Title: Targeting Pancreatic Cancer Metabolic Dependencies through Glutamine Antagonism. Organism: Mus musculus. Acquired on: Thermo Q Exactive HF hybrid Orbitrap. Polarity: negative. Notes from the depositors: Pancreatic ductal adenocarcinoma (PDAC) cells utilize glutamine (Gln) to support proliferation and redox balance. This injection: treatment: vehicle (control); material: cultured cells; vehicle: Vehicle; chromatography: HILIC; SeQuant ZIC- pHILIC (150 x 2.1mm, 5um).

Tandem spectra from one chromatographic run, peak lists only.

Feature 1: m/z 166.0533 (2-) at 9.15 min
78.044=14
78.049=23
78.054=17
78.059=57
78.070=43
78.077=24
78.083=63
78.090=21
78.095=23
79.956=551
80.964=25
109.613=14
109.622=16
121.936=15
121.945=15
121.955=22
121.966=55
121.985=71
122.000=22
122.011=53
166.054=999
181.214=14

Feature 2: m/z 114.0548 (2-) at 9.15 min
78.028=117
78.050=136
78.061=418
78.066=115
78.070=281
78.076=160
78.084=456
78.096=106
93.820=86
94.792=92
94.803=110
109.368=167
114.055=999
121.944=116
121.964=412
121.975=160
121.984=434
121.995=204
122.010=465
122.035=103
127.570=143
127.619=106

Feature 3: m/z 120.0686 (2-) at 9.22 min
60.357=43
78.051=63
78.063=271
78.074=261
78.078=142
78.082=120
78.088=144
78.096=155
109.679=67
109.693=56
109.702=71
109.711=62
120.069=999
121.631=56
121.943=61
121.963=213
121.985=318
121.996=196
122.012=313
127.960=61

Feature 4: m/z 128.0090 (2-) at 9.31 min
78.046=247
78.051=224
78.054=194
78.059=862
78.068=257
78.073=454
78.079=420
78.084=423
78.088=174
78.091=158
78.095=323
93.816=211
109.580=154
109.588=225
121.943=294
121.959=523
121.969=341
121.977=344
121.986=999
122.007=780
122.030=315
128.009=870

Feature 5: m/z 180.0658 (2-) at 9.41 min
72.008=127
78.051=66
78.057=80
78.060=52
78.065=138
78.073=133
78.077=57
78.082=169
78.088=77
78.092=102
93.033=142
109.696=87
119.049=360
121.955=71
121.969=176
121.978=82
121.986=86
121.996=135
122.004=177
122.017=143
163.039=671
180.066=999

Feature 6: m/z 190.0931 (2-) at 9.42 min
75.012=119
78.053=41
78.061=147
78.067=70
78.075=236
78.086=185
78.097=87
93.818=41
99.053=114
109.307=46
109.314=47
121.949=39
121.965=136
121.976=99
121.992=313
122.014=192
122.035=61
127.076=306
127.494=43
127.504=68
172.070=668
190.093=999

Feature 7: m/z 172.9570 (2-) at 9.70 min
76.969=46
78.049=26
78.058=40
78.063=24
78.073=51
78.080=29
78.085=54
78.092=21
109.687=27
121.943=23
121.961=54
121.980=31
121.990=66
122.003=26
122.014=35
154.947=999
172.957=161

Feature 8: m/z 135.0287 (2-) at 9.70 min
72.992=167
75.008=999
78.046=147
78.055=159
78.060=469
78.069=320
78.075=270
78.080=370
78.092=183
109.302=146
109.310=120
109.352=115
121.932=135
121.941=148
121.958=174
121.968=263
121.986=671
122.000=131
122.008=505
122.031=165
127.491=185
135.029=392

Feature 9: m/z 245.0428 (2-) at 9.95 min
78.048=31
78.059=84
78.072=117
78.077=37
78.082=67
78.087=49
78.096=34
78.958=740
96.968=40
109.558=31
121.962=78
121.986=145
121.998=62
122.006=48
122.016=37
122.034=40
129.102=40
152.995=636
171.006=241
201.124=35
213.381=41
245.043=999

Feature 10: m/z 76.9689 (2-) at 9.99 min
59.966=35
76.969=999
87.329=10
94.353=12
94.980=470

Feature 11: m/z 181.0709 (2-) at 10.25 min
59.013=394
71.013=494
73.028=112
78.049=109
78.062=291
78.075=219
78.085=248
78.092=84
78.096=68
85.028=89
89.023=174
94.909=69
101.023=416
109.492=63
121.944=110
121.970=232
121.985=207
121.997=264
122.017=207
122.036=73
163.060=104
181.071=999

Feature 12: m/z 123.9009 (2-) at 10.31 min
78.039=47
78.046=70
78.058=177
78.063=87
78.071=225
78.080=158
78.085=103
78.094=62
87.329=42
95.083=40
109.690=62
109.700=38
121.914=39
121.939=50
121.964=221
121.986=314
122.004=152
122.033=44
123.901=999
127.933=50
127.944=64
134.556=40

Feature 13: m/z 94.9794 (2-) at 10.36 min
76.969=999
78.060=21
78.075=25
78.086=27
94.980=594

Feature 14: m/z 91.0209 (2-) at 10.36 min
59.966=151
61.392=24
73.339=29
74.990=673
75.961=76
78.050=51
78.055=29
78.059=48
78.064=95
78.072=92
78.079=48
78.085=119
78.091=58
78.096=44
78.101=25
83.525=24
88.346=23
91.021=89
93.000=999
109.556=52
109.563=37

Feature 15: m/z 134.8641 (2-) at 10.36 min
73.240=44
75.008=96
78.017=42
78.050=82
78.059=162
78.064=65
78.072=175
78.079=51
78.084=212
78.090=49
78.095=101
93.817=44
109.404=77
121.911=44
121.940=61
121.966=222
121.983=139
121.994=86
122.006=110
122.017=119
127.611=58
134.864=999

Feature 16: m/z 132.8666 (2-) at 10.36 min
78.050=64
78.058=50
78.064=97
78.072=132
78.077=43
78.084=162
78.094=71
86.502=27
93.817=33
109.324=54
109.331=56
121.947=43
121.964=143
121.974=52
121.991=202
122.004=55
122.013=146
122.034=60
127.521=48
132.867=999
141.738=33
154.865=29

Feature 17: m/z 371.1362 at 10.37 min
71.013=31
78.052=33
78.057=39
78.063=92
78.073=106
78.081=54
78.087=44
78.090=40
78.095=49
109.126=30
109.134=44
121.949=27
121.959=43
121.970=89
121.991=138
122.007=70
122.017=38
122.023=30
122.032=32
207.068=63
247.088=26
371.137=999

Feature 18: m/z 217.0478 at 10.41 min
78.048=212
78.054=236
78.057=228
78.063=238
78.071=359
78.076=234
78.083=343
78.087=271
78.093=128
78.099=88
121.939=155
121.952=138
121.966=330
121.976=84
121.984=442
122.006=341
122.016=156
122.026=151
122.037=112
123.028=80
181.071=999
217.048=120

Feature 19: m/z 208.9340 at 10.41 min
78.049=232
78.059=509
78.069=262
78.074=387
78.081=636
78.094=293
121.919=163
121.958=219
121.969=505
121.987=999
122.013=575
122.026=185
181.019=263

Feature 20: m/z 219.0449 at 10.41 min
78.050=294
78.061=681
78.072=650
78.078=519
78.086=421
78.091=171
121.945=154
121.967=664
121.989=999
121.999=413
122.006=396
122.016=397
122.033=205
179.215=151
181.071=400
214.050=288
214.070=161

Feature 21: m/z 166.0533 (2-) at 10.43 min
78.048=35
78.055=39
78.061=87
78.068=28
78.073=38
78.078=70
78.084=59
78.088=37
78.094=38
79.956=586
80.964=32
109.443=25
109.451=22
121.938=29
121.962=87
121.978=30
121.986=130
121.996=34
122.008=86
122.026=35
127.677=28
166.054=999

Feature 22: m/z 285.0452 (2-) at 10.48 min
76.969=63
78.050=38
78.062=130
78.073=158
78.082=97
78.088=63
78.096=50
94.980=64
118.980=36
121.945=32
121.968=157
121.991=212
122.009=105
127.861=46
127.873=34
181.216=33
205.017=96
212.583=94
223.028=135
249.024=999
267.035=480
285.046=224

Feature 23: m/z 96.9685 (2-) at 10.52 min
53.733=62
59.152=50
64.335=51
78.026=59
78.037=55
78.048=93
78.053=73
78.062=230
78.072=256
78.077=110
78.084=309
78.089=61
78.096=121
78.118=51
78.958=999
78.966=193
81.840=47
93.818=60
96.968=166
109.686=73
109.694=114
109.702=64

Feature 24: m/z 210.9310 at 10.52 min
50.023=139
77.990=167
78.047=189
78.051=260
78.062=761
78.073=712
78.081=636
78.087=242
78.095=370
121.903=217
121.948=207
121.959=245
121.969=577
121.991=999
122.007=801
122.017=331
122.033=285
180.872=247
186.812=185

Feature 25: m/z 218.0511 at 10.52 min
73.969=171
76.914=154
78.036=174
78.049=384
78.060=999
78.073=604
78.082=898
78.087=490
78.096=297
95.894=174
121.922=204
121.937=301
121.945=225
121.959=638
121.983=962
121.994=507
122.012=806
122.030=359
182.076=290
212.212=341
212.235=344

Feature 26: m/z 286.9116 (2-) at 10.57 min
73.385=32
78.056=69
78.062=87
78.067=36
78.073=90
78.077=33
78.081=99
78.086=60
78.094=50
109.621=53
121.942=35
121.960=110
121.981=110
121.992=89
122.008=120
122.017=44
181.214=32
213.386=37
214.914=344
232.925=999
269.036=39
301.531=36

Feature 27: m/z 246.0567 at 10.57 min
78.039=92
78.047=131
78.058=322
78.071=399
78.079=247
78.085=154
78.089=104
78.094=147
79.956=290
121.919=70
121.943=79
121.954=106
121.965=357
121.978=138
121.989=448
121.997=74
122.006=352
122.024=88
166.054=622
180.918=70
196.065=999
246.059=123

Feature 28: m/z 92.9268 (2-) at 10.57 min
63.676=97
71.032=102
74.990=139
76.986=155
78.041=109
78.046=202
78.051=216
78.057=422
78.062=142
78.064=97
78.068=294
78.077=563
78.083=401
78.092=234
78.101=112
80.328=97
80.953=102
92.927=999
94.997=294
109.341=182
109.349=240

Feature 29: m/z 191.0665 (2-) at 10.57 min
74.023=163
78.050=87
78.063=182
78.070=98
78.075=125
78.085=201
78.095=135
97.039=113
104.034=120
109.138=101
117.066=83
121.946=83
121.960=121
121.971=93
121.985=308
121.995=100
122.005=151
122.016=112
127.297=94
131.045=999
161.056=628
191.068=346

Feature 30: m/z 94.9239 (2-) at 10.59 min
76.969=999
78.049=21
78.060=54
78.069=37
78.083=57
78.095=22
94.924=48
